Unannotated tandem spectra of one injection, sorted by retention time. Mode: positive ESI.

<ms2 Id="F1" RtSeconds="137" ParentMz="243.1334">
<mz>228.1593 226.1566 225.1591 224.1382 210.1497 208.1020 201.0629 199.1195 197.1309 196.0622 183.0541 182.1536 181.1113 180.1028 173.0733 172.1342 172.0794 164.1058 164.0418 155.0484 152.1100 150.0536 145.0748 144.1010 139.0472 136.0775 132.1055 126.1312</mz>
<ab>6 9 6 13 6 7 100 9 11 10 60 8 7 7 18 8 13 10 10 19 8 11 31 19 11 11 9 15</ab>
</ms2>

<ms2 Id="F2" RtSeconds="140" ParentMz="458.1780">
<mz>315.0507 287.1628 286.1641 286.1196 272.0566 268.1545 242.1274 241.1585 240.1607 229.1526 228.0983 222.1503 216.0636 215.1386 213.1497 198.1524 197.1280 189.1132 189.0789 188.1322 187.1367 187.1175 181.0769 173.0245 171.0596 143.0809 127.0940 118.0511</mz>
<ab>17 26 98 19 11 11 11 10 100 34 13 15 11 19 12 10 11 14 10 14 22 10 10 12 12 13 11 35</ab>
</ms2>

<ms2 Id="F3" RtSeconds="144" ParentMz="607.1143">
<mz>318.1557 317.1998 317.1089 317.0470 316.1789 316.0569 316.0228 315.1020 315.0510 313.1292 301.1310 299.1962 297.1490 296.1024 294.0627 293.0712 293.0077 280.0967 254.1332 241.1077 216.1249 204.0518 198.1470 198.0744 198.0198 170.1174 168.0924 145.0599</mz>
<ab>5 9 5 6 5 15 5 5 100 8 5 6 9 6 11 35 8 7 5 6 5 6 5 6 15 6 6 6</ab>
</ms2>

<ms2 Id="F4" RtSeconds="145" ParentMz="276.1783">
<mz>274.1743 256.1659 220.1248 218.1387 217.1673 217.1392 216.1580 215.0949 201.0981 199.1530 198.1501 187.0833 168.1029 165.0874 158.1222 158.1054 149.0239 140.1030 140.0767 140.0479 137.0622 135.0752 133.1036 132.0663 119.0840 109.0993 105.0727 95.0867</mz>
<ab>26 6 5 9 10 7 100 5 5 9 45 4 5 5 11 9 56 6 6 5 8 5 5 6 5 6 5 5</ab>
</ms2>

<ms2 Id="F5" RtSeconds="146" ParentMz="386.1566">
<mz>305.0877 278.1003 277.0951 277.0463 276.0842 215.1462 214.1443 197.1371 196.1345 124.1136</mz>
<ab>6 4 16 4 10 9 100 9 80 4</ab>
</ms2>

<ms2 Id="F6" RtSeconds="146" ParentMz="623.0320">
<mz>623.0340 558.0153 541.0080 540.0073 478.9905 477.9905 475.9931 457.9816 455.9864 415.9716 413.9767 395.9743 393.9653 391.9698 373.9652 353.9583 352.9428 351.9557 333.9519 331.9525 329.9572 291.9372 290.9273 289.9411 287.9475 269.9366 204.9729</mz>
<ab>94 35 16 100 5 41 25 5 21 20 19 5 20 5 6 5 4 9 6 15 4 4 4 7 6 4 5</ab>
</ms2>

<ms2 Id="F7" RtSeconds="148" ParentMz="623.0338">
<mz>623.0334 559.0087 558.0154 541.0077 540.0052 478.9780 477.9893 475.9899 457.9834 455.9869 415.9715 413.9757 393.9691 391.9718 353.9581 351.9592 331.9506 329.9553 311.9503 290.9298 289.9411 287.9446 269.9346</mz>
<ab>100 4 38 11 96 5 42 20 5 22 13 17 21 4 5 10 13 4 4 4 7 4 4</ab>
</ms2>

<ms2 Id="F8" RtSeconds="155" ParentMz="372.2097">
<mz>372.2090 310.1740 303.0947 302.0948 292.1244 274.1087 273.1421 269.1855 215.1357 213.1714 212.1639 197.1203 196.1284 196.0919 194.1541 189.0676 183.1144 180.1033 179.1123 170.1134 169.1320 166.1588 166.1223 155.0784 152.1042 137.0968 123.0799 112.0744</mz>
<ab>5 4 7 29 5 5 26 14 6 12 100 12 5 5 16 9 7 9 5 6 7 5 5 7 12 5 6 5</ab>
</ms2>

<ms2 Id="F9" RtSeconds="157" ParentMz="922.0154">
<mz>922.0144 790.0108 789.9561 789.9172 677.9938 508.2248 487.2434 486.1794 472.1873 466.2355 403.1555 391.1591 381.1468 377.1406 373.1089 371.1800 359.1450 345.1873 337.1299 316.1560 301.0692 271.1410 230.1522 229.1470 229.0966 226.1165 224.1405 186.0823</mz>
<ab>100 4 2 2 3 2 2 2 2 2 2 14 2 2 2 3 2 2 2 2 2 2 2 2 2 2 2 2</ab>
</ms2>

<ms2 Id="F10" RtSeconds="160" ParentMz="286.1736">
<mz>250.1416 198.1484 172.0611 149.0919 144.0643 115.0616 114.0659</mz>
<ab>6 6 38 5 14 9 100</ab>
</ms2>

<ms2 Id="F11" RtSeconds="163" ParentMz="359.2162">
<mz>359.2152 342.1891 341.2104 316.2138 314.2019 300.1827 284.1724 261.1474 260.1485 254.1736 242.1338 227.1814 226.1792 214.1426 212.1645 212.1273 208.1702 196.1355 186.0797 184.1352 173.1171 172.0627 170.1182 164.1085 147.1174 114.0656 111.0599 109.1000</mz>
<ab>11 8 7 7 12 10 11 8 100 32 15 11 56 35 11 11 23 49 8 7 7 36 6 6 7 9 6 7</ab>
</ms2>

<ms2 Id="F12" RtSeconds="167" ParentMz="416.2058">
<mz>416.2014 398.1903 380.1982 354.1960 354.1709 340.1633 326.1362 312.1221 308.1265 256.0936 238.0840 228.1212 222.0936 186.0810 185.0800 184.0731 114.0674 104.1078</mz>
<ab>9 5 4 6 5 4 11 38 4 16 5 4 6 4 7 100 5 23</ab>
</ms2>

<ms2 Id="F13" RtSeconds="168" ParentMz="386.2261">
<mz>288.1625 287.1614 283.2035 269.1475 241.1563 227.1819 226.1805 214.1466 208.1680 194.1163 184.1329 166.1250 154.1258</mz>
<ab>5 27 16 6 19 11 100 5 19 9 20 9 6</ab>
</ms2>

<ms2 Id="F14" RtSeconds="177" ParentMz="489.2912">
<mz>312.1210 311.1796 271.1631 258.0946 246.1536 246.1312 245.1497 242.1060 230.1405 228.1408 228.1132 227.1391 217.0791 215.1404 213.1272 210.1165 209.1277 201.1212 197.1297 184.1346 184.0769 183.1043 179.1799 172.1325 166.1227 158.1217 140.1052 140.0715</mz>
<ab>5 5 4 4 6 5 78 5 5 17 14 94 5 5 5 10 100 4 6 11 11 8 5 5 17 9 14 6</ab>
</ms2>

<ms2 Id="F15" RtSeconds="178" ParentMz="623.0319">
<mz>623.0317 559.0167 558.0169 541.0066 540.0059 478.9881 477.9868 475.9950 457.9849 455.9817 415.9678 413.9798 395.9651 393.9713 373.9628 353.9545 352.9420 351.9571 331.9504 311.9495 291.9363 290.9259 289.9426 247.9299</mz>
<ab>97 5 31 12 100 6 39 22 5 16 14 12 5 23 4 6 5 7 14 4 7 4 9 5</ab>
</ms2>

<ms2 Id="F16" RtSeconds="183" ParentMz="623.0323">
<mz>623.0332 559.0207 558.0187 541.0101 540.0073 478.9956 477.9882 475.9929 457.9797 455.9841 415.9750 413.9781 395.9651 393.9703 353.9580 351.9621 331.9511 329.9543 291.9366 289.9420 182.0822</mz>
<ab>99 5 35 13 100 6 40 21 8 24 11 15 6 23 5 11 12 5 4 9 6</ab>
</ms2>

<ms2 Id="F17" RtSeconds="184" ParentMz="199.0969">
<mz>182.1188 180.1385 163.0747 158.0657 156.1385 155.0579 154.1220 145.0662 140.0680 139.0571 138.0928 137.0991 136.1058 136.0775 135.0849 135.0554 126.0870 124.0777 121.0647 119.0509 117.0681 114.0578 110.0588 107.0898 107.0479 105.0714 103.0512 96.0428</mz>
<ab>21 100 12 14 19 13 19 13 42 13 12 22 24 15 54 14 16 14 17 21 47 26 25 20 32 23 12 15</ab>
</ms2>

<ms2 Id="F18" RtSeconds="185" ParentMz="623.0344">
<mz>623.0320 558.0167 540.9979 540.0085 477.9894 475.9945 457.9799 455.9857 415.9695 413.9735 413.9341 395.9638 393.9671 373.9595 353.9567 351.9640 331.9549 290.9292 289.9426</mz>
<ab>89 29 13 100 39 17 5 17 16 13 5 5 23 7 6 6 10 4 7</ab>
</ms2>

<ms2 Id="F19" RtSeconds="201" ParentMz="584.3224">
<mz>584.3176 582.3055 582.2698 566.3121 324.1463 258.1077 244.1255 229.1572 185.0744 184.0725 182.0860 104.1060</mz>
<ab>5 7 6 6 5 6 5 5 11 100 7 29</ab>
</ms2>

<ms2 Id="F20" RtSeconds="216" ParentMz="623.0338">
<mz>623.0306 559.0207 558.0157 541.0116 540.0067 477.9889 475.9953 457.9809 455.9859 415.9725 413.9769 412.2811 395.9655 393.9700 391.9792 373.9612 353.9570 352.9510 351.9618 349.9650 337.2504 333.9495 331.9535 329.9542 289.9437 287.9510 269.9389</mz>
<ab>94 4 35 14 100 42 23 7 21 14 14 10 5 25 4 5 4 4 9 5 5 6 12 4 7 4 5</ab>
</ms2>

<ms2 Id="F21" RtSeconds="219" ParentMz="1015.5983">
<mz>516.2988 499.2916 498.2865 481.2785 480.2753 464.2715 463.2712 462.2660 338.2554 337.2529</mz>
<ab>7 5 17 11 39 11 29 100 4 17</ab>
</ms2>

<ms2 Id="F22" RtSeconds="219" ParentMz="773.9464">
<mz>516.2977 499.2914 498.2872 481.2805 480.2768 464.2675 463.2696 462.2663 337.2513</mz>
<ab>11 9 29 13 43 9 30 100 15</ab>
</ms2>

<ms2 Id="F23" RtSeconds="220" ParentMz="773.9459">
<mz>516.2979 499.2909 498.2866 481.2797 480.2762 464.2675 463.2688 462.2659 337.2513</mz>
<ab>11 9 29 12 43 8 29 100 15</ab>
</ms2>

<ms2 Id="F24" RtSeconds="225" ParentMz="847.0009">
<mz>664.4052 663.4047 662.4045 517.3036 516.2966 500.2912 499.2910 498.2865 482.2753 481.2789 480.2769 464.2678 463.2694 462.2651 337.2490 315.1350 161.1284 148.1152 147.1134 130.0863</mz>
<ab>10 33 81 6 19 5 11 39 5 19 55 8 25 92 10 6 7 8 100 12</ab>
</ms2>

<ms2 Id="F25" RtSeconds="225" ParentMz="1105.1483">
<mz>1033.6055 1033.5688 1032.5905 1031.5918 676.4144 665.3952 664.4109 663.4095 662.4057 517.3025 516.2994 499.2880 498.2901 481.2765 480.2778 463.2784 462.2651 161.1268 147.1133</mz>
<ab>5 5 14 24 7 4 13 39 100 8 27 17 39 9 33 8 22 4 14</ab>
</ms2>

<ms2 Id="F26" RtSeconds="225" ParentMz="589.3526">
<mz>481.2784 480.2789 464.2719 463.2672 462.2638 338.2560 337.2504 319.2413 227.1415 213.1628 148.1165 147.1126 130.0867 126.0206</mz>
<ab>4 8 11 19 62 8 30 9 5 4 6 100 18 7</ab>
</ms2>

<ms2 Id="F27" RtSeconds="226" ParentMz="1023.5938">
<mz>1016.6006 1015.5926 1014.5844 1013.5862 518.2967 517.3005 516.2979 500.2914 499.2896 498.2868 498.1777 482.2821 481.2800 480.2772 464.2735 463.2702 462.2663 337.2525</mz>
<ab>4 8 11 20 6 20 61 9 28 100 4 11 25 89 12 28 83 5</ab>
</ms2>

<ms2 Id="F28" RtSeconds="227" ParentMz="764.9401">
<mz>516.2974 499.2906 498.2876 482.2752 481.2802 480.2765 464.2707 463.2702 462.2657 338.2539 337.2516</mz>
<ab>8 8 24 5 13 43 9 32 100 4 16</ab>
</ms2>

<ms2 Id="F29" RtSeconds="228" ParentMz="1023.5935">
<mz>1015.5869 1014.5871 1013.5845 518.3019 517.3031 516.2994 500.2914 499.2902 498.2869 482.2819 481.2802 480.2772 464.2749 463.2699 462.2661 337.2523</mz>
<ab>7 10 16 5 16 59 10 30 100 11 26 85 15 31 99 6</ab>
</ms2>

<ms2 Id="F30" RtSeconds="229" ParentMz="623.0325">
<mz>623.0316 559.0186 558.0157 541.0054 540.0068 478.9888 477.9899 475.9930 457.9848 455.9871 415.9722 413.9753 393.9696 351.9604 331.9548 329.9601 311.9489 291.9373 290.9288 289.9409 287.9482 269.9367</mz>
<ab>100 5 32 12 96 5 43 22 6 21 17 14 20 8 14 5 5 4 4 5 5 4</ab>
</ms2>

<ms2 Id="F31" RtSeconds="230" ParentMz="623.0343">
<mz>623.0326 559.0193 558.0166 541.0071 540.0069 478.9886 477.9876 475.9946 457.9775 455.9875 415.9700 413.9789 393.9697 373.9648 353.9570 351.9590 333.9484 331.9558 329.9588 291.9380 290.9312 289.9412</mz>
<ab>98 4 32 11 100 6 35 24 6 17 14 16 22 5 6 7 5 11 5 5 6 6</ab>
</ms2>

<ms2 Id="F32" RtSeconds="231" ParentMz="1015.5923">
<mz>516.3015 499.2923 498.2886 482.2823 481.2787 480.2765 465.2853 464.2763 463.2687 462.2657 338.2535 337.2521</mz>
<ab>6 6 20 5 11 40 5 21 26 100 4 15</ab>
</ms2>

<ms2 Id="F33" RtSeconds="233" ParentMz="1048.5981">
<mz>968.6160 966.6230 965.6159 530.2802 528.2960 517.3027 516.2987 500.2942 499.2884 498.2880 494.2938 483.2845 482.2870 481.2801 480.2772 476.2843 465.2771 464.2786 463.2682 462.2655 451.3232 450.3195 434.3186 433.3128 432.3088 415.3015 414.2987 403.3206</mz>
<ab>7 5 6 12 6 7 19 6 10 32 5 6 10 9 24 7 7 15 9 27 15 47 6 34 100 28 85 7</ab>
</ms2>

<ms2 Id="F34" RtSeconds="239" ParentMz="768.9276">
<mz>502.2295 482.2909 466.2824 465.2850 464.2812 339.2687</mz>
<ab>8 6 9 29 100 5</ab>
</ms2>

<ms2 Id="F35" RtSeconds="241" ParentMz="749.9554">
<mz>482.2923 466.2827 465.2842 464.2811</mz>
<ab>12 9 30 100</ab>
</ms2>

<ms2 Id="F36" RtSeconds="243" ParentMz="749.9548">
<mz>482.2928 466.2819 465.2845 464.2814</mz>
<ab>12 9 28 100</ab>
</ms2>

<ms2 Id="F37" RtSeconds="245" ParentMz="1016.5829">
<mz>501.3066 500.3027 483.2949 482.2908 466.2827 465.2844 464.2813 462.2661</mz>
<ab>6 21 6 22 8 29 100 7</ab>
</ms2>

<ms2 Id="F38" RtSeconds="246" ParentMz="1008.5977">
<mz>1000.6042 999.6044 936.6288 522.2849 502.3042 501.3065 500.3029 484.2934 483.2953 482.2925 466.2842 465.2852 464.2816</mz>
<ab>6 11 6 9 8 23 83 6 15 52 11 29 100</ab>
</ms2>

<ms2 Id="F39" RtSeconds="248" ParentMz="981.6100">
<mz>501.3144 500.2974 483.2946 482.2934 478.2617 466.2831 465.2855 464.2803 448.2818 446.2871 444.2740 429.2805 428.2769 426.2621 411.2707 410.2676 339.2644 335.2354</mz>
<ab>4 7 6 17 5 10 39 100 5 18 8 8 24 7 8 16 5 6</ab>
</ms2>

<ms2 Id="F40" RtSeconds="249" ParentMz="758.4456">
<mz>522.2870 501.3042 500.3028 483.2954 482.2917 466.2841 465.2851 464.2820</mz>
<ab>7 6 19 7 20 8 29 100</ab>
</ms2>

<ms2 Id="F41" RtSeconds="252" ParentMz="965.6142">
<mz>500.3030 483.2911 482.2940 466.2913 465.2848 464.2808 448.3065 431.2993 430.2945 413.2869 412.2827 339.2665 337.2506</mz>
<ab>11 4 13 10 29 100 8 6 26 13 44 6 13</ab>
</ms2>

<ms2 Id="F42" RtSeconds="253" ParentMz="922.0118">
<mz>922.0140 790.0133 677.9764 500.3040 482.2745 466.2901 465.2844 464.2819 464.1825 428.2847 424.2939 424.2358 423.2032 422.2331 421.2836 421.2461 420.2422 420.1516 419.1852 409.1735 404.2948 403.2343 402.2300 372.2887 342.1815 327.1827 311.2302 159.1177</mz>
<ab>100 2 2 2 3 2 6 25 1 2 2 1 1 2 1 2 2 2 3 1 2 2 2 1 2 2 1 2</ab>
</ms2>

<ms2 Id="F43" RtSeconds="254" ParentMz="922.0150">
<mz>922.0145 789.9681 677.9769 482.2943 466.2878 466.2230 465.2882 464.2796 446.2752 428.2850 425.2523 423.2359 422.2908 422.2029 420.2227 405.1886 387.1622 384.2413 383.2960 382.1589 366.2807 365.2355 354.1646 339.2565 311.2281 295.2194</mz>
<ab>100 1 2 2 2 1 8 23 1 2 1 1 1 1 2 2 1 1 2 1 1 1 1 2 1 1</ab>
</ms2>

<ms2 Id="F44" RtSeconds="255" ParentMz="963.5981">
<mz>500.3026 483.2956 482.2921 466.2844 465.2874 464.2838 447.2920 446.2886 429.2819 428.2772 410.2680 335.2357</mz>
<ab>12 4 15 7 28 100 11 38 5 16 9 9</ab>
</ms2>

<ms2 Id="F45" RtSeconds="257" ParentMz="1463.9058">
<mz>1001.6077 1000.6135 999.6032 965.6123 964.5996 963.6039 502.3059 501.3049 500.3032 484.2921 483.2933 482.2910 466.2883 465.2933 464.2934 446.2878</mz>
<ab>8 12 20 11 21 36 9 28 100 5 13 38 5 25 97 10</ab>
</ms2>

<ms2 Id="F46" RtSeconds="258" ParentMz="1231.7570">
<mz>1001.5925 1000.6044 999.6002 964.5997 963.6020 502.3061 501.3042 500.3039 484.2917 483.2973 482.2916 466.2667 465.2894 464.2848 446.2939</mz>
<ab>8 14 23 11 14 10 27 100 10 13 42 4 18 68 10</ab>
</ms2>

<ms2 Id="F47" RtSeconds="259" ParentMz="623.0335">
<mz>623.0317 558.0168 541.0109 540.0052 478.9874 477.9891 475.9922 457.9837 455.9877 415.9718 413.9779 395.9659 393.9698 353.9548 351.9592 333.9459 331.9542 289.9417 269.9370 125.9917</mz>
<ab>91 32 12 100 5 36 21 6 18 14 14 4 23 5 10 4 12 7 4 4</ab>
</ms2>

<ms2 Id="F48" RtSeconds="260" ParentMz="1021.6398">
<mz>523.3423 523.2878 522.3427 522.2897 505.3343 504.3313 504.2801 502.3025 501.3054 500.3034 487.3210 486.3192 484.2891 483.2956 482.2942 469.3110 468.3091 467.2832 466.2819 465.2842 464.2811 451.3031 450.2980 375.2658 347.2701 265.1948</mz>
<ab>10 6 25 24 7 19 9 7 15 21 5 14 6 14 22 13 40 6 29 61 100 12 30 8 5 5</ab>
</ms2>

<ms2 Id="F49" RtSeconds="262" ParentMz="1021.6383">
<mz>523.3445 523.2872 522.3423 522.2911 505.3383 504.3313 502.3060 501.3065 500.3046 487.3237 486.3207 484.2919 483.2962 482.2921 469.3134 468.3097 467.2841 466.2826 465.2852 464.2811 451.3025 450.3002 393.2762 375.2682 347.2695 339.2666 255.2103</mz>
<ab>7 7 22 22 9 32 6 15 22 10 33 5 14 20 10 39 6 24 59 100 7 17 6 6 4 4 7</ab>
</ms2>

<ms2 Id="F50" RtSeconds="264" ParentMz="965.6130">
<mz>500.3017 483.2921 482.2915 466.2873 465.2846 464.2822 447.2940 446.2876 430.2954 428.2785 413.2832 412.2857 337.2539</mz>
<ab>9 5 11 9 29 100 4 12 12 8 5 18 4</ab>
</ms2>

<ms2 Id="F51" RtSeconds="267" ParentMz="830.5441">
<mz>500.3022 482.2918 466.2831 465.2853 464.2813 339.2668</mz>
<ab>6 10 8 30 100 7</ab>
</ms2>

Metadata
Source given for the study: animalia
MS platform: maXis
Preparation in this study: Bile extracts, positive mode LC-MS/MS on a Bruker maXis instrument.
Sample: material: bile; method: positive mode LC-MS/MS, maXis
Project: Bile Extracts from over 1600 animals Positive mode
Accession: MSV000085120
